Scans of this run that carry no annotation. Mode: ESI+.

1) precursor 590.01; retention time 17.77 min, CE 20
269.00 (100), 433.01 (38), 187.00 (36), 515.02 (30), 105.00 (26), 501.00 (16), 254.99 (16), 419.00 (12), 351.01 (11), 270.01 (8), 434.02 (6), 583.01 (5), 516.02 (4), 502.00 (3), 344.99 (3), 336.99 (3), 271.01 (3)

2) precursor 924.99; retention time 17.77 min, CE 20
515.01 (100), 597.02 (63), 433.01 (49), 925.03 (37), 679.02 (37), 761.02 (37), 843.03 (25), 269.00 (18), 516.02 (17), 598.02 (9), 434.02 (8), 680.03 (7), 762.03 (7), 844.03 (7), 351.01 (5)

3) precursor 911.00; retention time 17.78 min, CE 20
515.02 (100), 433.01 (60), 911.02 (52), 501.00 (51), 597.02 (49), 583.00 (41), 747.01 (37), 665.01 (35), 269.01 (29), 829.02 (27), 679.02 (25), 419.00 (22), 761.03 (21)

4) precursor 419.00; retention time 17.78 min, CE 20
105.00 (100), 187.00 (55), 269.00 (40), 254.99 (33), 172.98 (13), 90.98 (8), 188.00 (3), 106.00 (2)

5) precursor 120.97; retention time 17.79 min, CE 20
81.04 (100)

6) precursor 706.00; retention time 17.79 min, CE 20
269.01 (100), 433.01 (62), 515.01 (57), 501.00 (24), 418.99 (20), 187.00 (18), 105.00 (16), 597.02 (16), 254.99 (16), 679.03 (14), 351.01 (13), 434.02 (11), 516.02 (10)

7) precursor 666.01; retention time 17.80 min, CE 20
269.00 (100), 501.00 (58), 515.02 (38), 433.01 (38), 254.99 (30), 419.00 (21), 351.01 (16), 187.00 (12), 105.00 (11), 516.02 (8), 270.01 (6), 502.00 (6), 583.00 (5), 434.02 (5), 666.01 (5), 597.02 (4), 336.99 (4)

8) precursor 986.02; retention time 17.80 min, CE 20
515.01 (100)

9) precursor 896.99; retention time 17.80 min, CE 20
515.02 (100), 433.01 (69), 269.00 (58), 679.02 (39), 597.01 (37), 501.00 (35)

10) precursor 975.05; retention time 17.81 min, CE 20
515.02 (100), 433.01 (51), 597.02 (47), 679.02 (38), 843.02 (32), 269.00 (26)

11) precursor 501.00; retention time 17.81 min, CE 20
269.00 (100), 187.00 (70), 105.00 (54), 254.99 (42), 419.00 (37), 433.01 (21), 172.99 (12), 351.01 (11), 270.01 (8), 337.00 (7), 501.00 (6), 90.98 (5), 188.01 (3), 420.00 (3)

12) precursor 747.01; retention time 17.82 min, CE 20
269.01 (100), 433.01 (87), 501.00 (59), 583.00 (53), 515.02 (53), 419.00 (49), 747.01 (33), 597.02 (29), 254.99 (19), 665.01 (18), 351.01 (15), 187.00 (10), 434.02 (10), 516.02 (9), 584.01 (8), 336.99 (8), 502.00 (7), 679.02 (7)

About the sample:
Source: Homo sapiens
MS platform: Bruker Impact II QqTOF
Preparation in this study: Serum extracted with methanol and methyl tert-butyl ether, polar phase reconstituted in acetonitrile/water; HILIC (SeQuant ZIC-pHILIC) LC-MS/MS on Bruker Impact II QqTOF, data-dependent acquisition, positive mode.
Sample: method: HILIC; SeQuant ZIC-pHILIC Column; Bruker Impact II QqTOF; material: serum; clinical group: compensated NAFLD-related cirrhosis; chromatography: HILIC; SeQuant ZIC-pHILIC Column
Data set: Cirrhosis-related metabolomics study
